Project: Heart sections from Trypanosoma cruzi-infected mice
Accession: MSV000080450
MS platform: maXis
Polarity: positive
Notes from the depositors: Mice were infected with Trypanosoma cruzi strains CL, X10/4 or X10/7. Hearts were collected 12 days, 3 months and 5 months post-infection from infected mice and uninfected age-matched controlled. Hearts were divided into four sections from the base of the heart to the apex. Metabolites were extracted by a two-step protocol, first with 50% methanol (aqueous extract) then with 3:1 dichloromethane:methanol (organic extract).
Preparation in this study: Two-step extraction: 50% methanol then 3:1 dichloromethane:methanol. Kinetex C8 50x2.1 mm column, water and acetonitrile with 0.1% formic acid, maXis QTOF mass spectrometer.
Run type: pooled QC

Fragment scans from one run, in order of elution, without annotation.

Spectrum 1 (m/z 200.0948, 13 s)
strong (>30%): 90.9490 153.9568 108.9576 125.9605 114.9716
medium (5-30%): 131.9767 132.9602 107.9499 146.9597 145.9408 89.9389 91.9536 158.9672 113.9652 156.9746 141.9583 114.9544 148.9757 74.9347 81.9505 101.9411 128.9481 102.9456 135.9465 79.0523 107.9885 173.9991 125.0037

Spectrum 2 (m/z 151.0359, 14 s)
strong (>30%): 86.9929 105.0034 123.0141 128.0187 100.0239 118.0350 146.0296 82.0142
medium (5-30%): 96.9878 87.9944 110.0088
weak (<5%): 119.0380 147.0325 105.9996 107.0434 125.0153 144.9443

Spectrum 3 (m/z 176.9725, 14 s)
strong (>30%): 131.0189 149.0291 123.0137 105.0038
medium (5-30%): 86.9957 114.9689 103.0251 91.0543 84.0099 168.9914 113.0060 102.0226 106.0083 128.9466 171.0285 157.9723 106.9994 166.9807 90.9477 107.9538 124.9995 135.0007 151.0409 153.0102 153.9514 88.9902 169.2001 173.9960

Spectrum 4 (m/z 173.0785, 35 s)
strong (>30%): 84.9586
medium (5-30%): 173.0814 154.9426 124.0221 131.9654 88.0130 165.0089 102.9480 123.9447 146.9724 85.9448 149.9388 115.9730
weak (<5%): 113.0682

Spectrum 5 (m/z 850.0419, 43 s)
strong (>30%): 807.9990 675.9797
medium (5-30%): 247.9341 245.9380 809.0046 279.9509 317.9303 359.9442 389.3576 183.9566 266.9287 208.9685 339.9583 773.6701 439.9860 195.0015 228.8786 655.9871 244.9250 431.9356 432.9278 563.9545 264.9274 136.0605 557.7795 583.9797 234.9589 807.5654

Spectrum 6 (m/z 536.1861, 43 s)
strong (>30%): 137.0454 136.0619
medium (5-30%): 268.1043 110.0365 190.9641 362.8566 303.8205 347.0105 138.0494 137.9718 269.0987 379.7234 398.8645 253.9204 309.8511
weak (<5%): 120.9814 139.0526 322.9276 346.4162 170.9992 204.8956 210.9190 329.8564 197.9997 388.8330 145.8706

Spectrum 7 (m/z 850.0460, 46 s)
strong (>30%): 808.0015
medium (5-30%): 809.0121 675.9764 655.9759 245.9347 339.9456 164.9574 228.9367 391.9359 248.9153 359.9436 287.9669 694.0068 92.0306 236.9645 317.9457 449.2822 185.9488 432.9294 566.4054 297.9337 106.0762 89.0039 319.9403 263.9573 810.0136 442.0004 451.9467

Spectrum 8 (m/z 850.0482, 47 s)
strong (>30%): 808.0029 675.9820
medium (5-30%): 245.9353 339.9372 809.0083 431.9519 237.9505 655.9693 317.9467 327.9834 236.9630 196.9663 175.9891 583.9622 495.7866 850.0529 212.9230 233.9774 810.3709 301.9550 254.9812 393.8044 268.9263 129.9870 295.9362 631.2903 161.0321 210.9147

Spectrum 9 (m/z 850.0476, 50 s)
strong (>30%): 807.9994
medium (5-30%): 809.0059 675.9740 850.0512 359.9522 248.9174 563.9604 543.9531 247.9265 246.9243 266.9295 154.9931 583.9754 292.9189 245.9412 695.9796 635.9606 245.9130 244.9258 236.9662 289.9411 589.8600 101.9898 138.0542 149.9723 185.9525 300.0128 496.9968

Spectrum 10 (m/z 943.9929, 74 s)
strong (>30%): 943.9810
medium (5-30%): 95.0117 267.9724 363.8473 810.9832 282.9770 575.8678 746.6709 731.6907 378.9174 554.8373 699.9414 409.7744 350.8715 480.5000 634.6832 681.6765 942.1237 572.7578 585.5834 732.7145

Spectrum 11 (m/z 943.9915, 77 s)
strong (>30%): 943.9928
medium (5-30%): 229.0021 449.7459 657.9836 532.6788 724.7106 298.9131 474.0176 374.8994 714.4708 750.0306 639.2084 542.2504 590.6786 600.6549 715.8573 346.1571
weak (<5%): 120.0006 532.2599 540.8406 432.9000

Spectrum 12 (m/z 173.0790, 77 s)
strong (>30%): 84.9597
medium (5-30%): 102.9708 136.9388 120.9799 150.9669 86.9446 121.9623 133.0035 108.9671 92.9012 131.9562 97.0065 81.0663 155.1073
weak (<5%): 173.0799 144.8159

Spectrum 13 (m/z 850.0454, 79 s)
strong (>30%): 808.0025
medium (5-30%): 95.0096 245.9323 248.9152 809.0002 246.9202 451.9571 185.9467 563.9674 299.9317 675.9767 390.2202 292.9323 693.9966 265.0200 676.9817 419.6937 537.6168 234.9598 154.9973 317.9479 492.1227 790.9605 359.2516 319.9213 183.9549 454.9423 596.2612

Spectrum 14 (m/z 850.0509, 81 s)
strong (>30%): 807.9987
medium (5-30%): 675.9795 359.9439 256.9582 245.9326 451.9518 243.9456 543.9554 411.9471 471.9590 850.0511 153.0040 241.9625 342.2470 809.0084 236.9616 655.9686 676.9864 94.9822 403.7860 182.9828 221.9566 299.9249 242.9700 340.9175 764.6385 317.9333 565.5587

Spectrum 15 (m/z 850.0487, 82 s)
strong (>30%): 808.0043
medium (5-30%): 675.9732 245.9381 247.9362 337.9496 254.9729 155.9841 248.9165 563.9742 340.9373 655.9769 798.2084 166.9583 256.9795 809.0091 411.9482 290.7382 98.9826 564.9442 121.0047 693.2669 234.9587 153.0045 453.9377 657.7826 175.9921 348.9611 541.9595

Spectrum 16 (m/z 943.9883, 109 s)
strong (>30%): 943.9945
medium (5-30%): 509.2854 395.2403 236.0058 301.0861 510.1608 559.7881 263.9873 563.0374 440.8242 497.0974 521.0893 848.4962 501.4692 295.0540 662.8938 687.7053 732.8434 800.7088 509.8851 704.6907 657.9713 498.1790 678.8212 419.1328 572.6970

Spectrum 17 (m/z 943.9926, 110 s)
strong (>30%): 943.9824
medium (5-30%): 390.3424 575.4725 376.8979 413.9390 546.6387 722.3229 392.9037 481.8551 660.9598 514.7460
weak (<5%): 622.7274 401.8706 579.8701

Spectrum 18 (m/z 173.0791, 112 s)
strong (>30%): 84.9592
medium (5-30%): 162.0060 120.9833 126.9996 138.9936 121.9726 150.0123 144.9789 132.0058 96.9945 102.9711
weak (<5%): 102.9344

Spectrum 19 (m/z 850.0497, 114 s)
strong (>30%): 808.0018 675.9856
medium (5-30%): 809.0245 299.9280 583.9724 245.9389 543.9727 185.9454 319.9330 655.9797 451.9547 297.9425 246.9200 266.9329 254.9697 250.9198
weak (<5%): 111.0242 175.9889 192.0077 554.0103 95.0092 442.0037 248.9341 90.0146 244.9349 320.9140 193.0027 268.0120

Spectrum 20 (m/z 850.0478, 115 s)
strong (>30%): 808.0001 675.9907
medium (5-30%): 809.0082 850.0546 348.9701 315.9458 297.9319 182.9712 245.9335 655.9769 359.9442 523.9470 241.9656 563.9624 341.9026 469.9791 543.9520 90.9971 187.0104 153.9867 248.9184 689.1922 437.0115 227.0030 299.9360 699.7347 541.9616 790.0158

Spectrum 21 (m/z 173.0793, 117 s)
strong (>30%): 84.9603
medium (5-30%): 120.9838 114.0953 173.0758 150.0153 81.0692 123.0149 167.9474 86.9918 113.0902 108.9685 102.9705 74.9526 110.9736 126.9412
weak (<5%): 121.0194

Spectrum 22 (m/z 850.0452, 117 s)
strong (>30%): 808.0024
medium (5-30%): 809.0004 431.9473 175.9867 92.0295 359.9684 563.9341 203.9659 220.9688 543.9541 320.9201 153.0012 245.9418 423.3784 563.9631
weak (<5%): 266.9266 850.0569 87.0333 182.9706 264.9294 249.9003 411.9338 248.9176 501.7723 324.9335 152.0175 129.9845 185.9437

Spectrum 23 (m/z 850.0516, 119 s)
strong (>30%): 808.0027
medium (5-30%): 675.9755 850.0524 809.0129 693.9911 391.9357 247.9313 563.9677 185.9501 431.9423 492.8524 228.9297 245.0069 131.9657 543.9435 245.9405 384.8230 262.9177 125.9924 248.9197 257.9326 149.9427 255.9776 543.9815 315.9586 246.9405 458.2851 807.9423

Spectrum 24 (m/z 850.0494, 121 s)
strong (>30%): 808.0060 675.9816
medium (5-30%): 381.9614 810.0205 234.9676 563.9536 808.9905 850.0375 77.9899 451.9461 544.8109 809.0372 320.9247 344.9320 129.9874 225.9638 232.9281 246.9250 543.9203 552.0172 233.9909 564.7769 635.9763 655.9601 670.9103 210.9212 299.9316 543.9634

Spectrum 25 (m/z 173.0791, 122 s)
strong (>30%): 84.9593
medium (5-30%): 102.9704 136.8971 108.9113 128.0011 79.0541 127.0002 144.9801 113.9411 144.9471 167.9528
weak (<5%): 138.0054

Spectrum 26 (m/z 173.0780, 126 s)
strong (>30%): 84.9607
medium (5-30%): 114.0965 173.0753 102.9710 145.0414 126.9270 131.9317 101.0250 140.9549 81.0456 106.0038 127.9721 93.9752 86.9538 136.9277

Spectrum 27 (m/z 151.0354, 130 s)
strong (>30%): 123.0136 105.0040 82.0134 86.9935
medium (5-30%): 128.0199 87.9947 100.0229 148.0337 93.0588 96.0456 118.0351 122.0231 105.0225 121.9633 124.9924 134.0061 110.0074 95.0492 146.0329 129.0161 76.9345

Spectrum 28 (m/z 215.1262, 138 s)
strong (>30%): 215.1267
medium (5-30%): 84.0778 79.0222 134.1016 144.0779 94.9650 185.9906 100.0405 197.0798 131.0907 140.0385 99.0462 123.0798 167.9506 184.9912 118.9394 120.0831 130.0694 138.0555 196.1337 203.0133
weak (<5%): 178.0098 98.9853

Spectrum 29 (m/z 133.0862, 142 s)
strong (>30%): 105.0463 79.0532 106.0657
medium (5-30%): 78.0330 95.0507 91.0441 86.0945 121.9698 102.9425 90.9463 91.9485 92.0556

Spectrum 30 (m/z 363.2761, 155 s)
strong (>30%): 171.0144 155.0193
medium (5-30%): 137.0090 153.0036 156.9982 156.0177 93.0357 121.0127 363.2784 79.0193 118.9946 154.0012 172.0123 175.0120
weak (<5%): 123.0786 142.9800 139.0172 95.0495 117.0714 184.0805 123.0530 162.0929 189.0234 138.9866 252.1539 168.0070 145.1007 138.0089
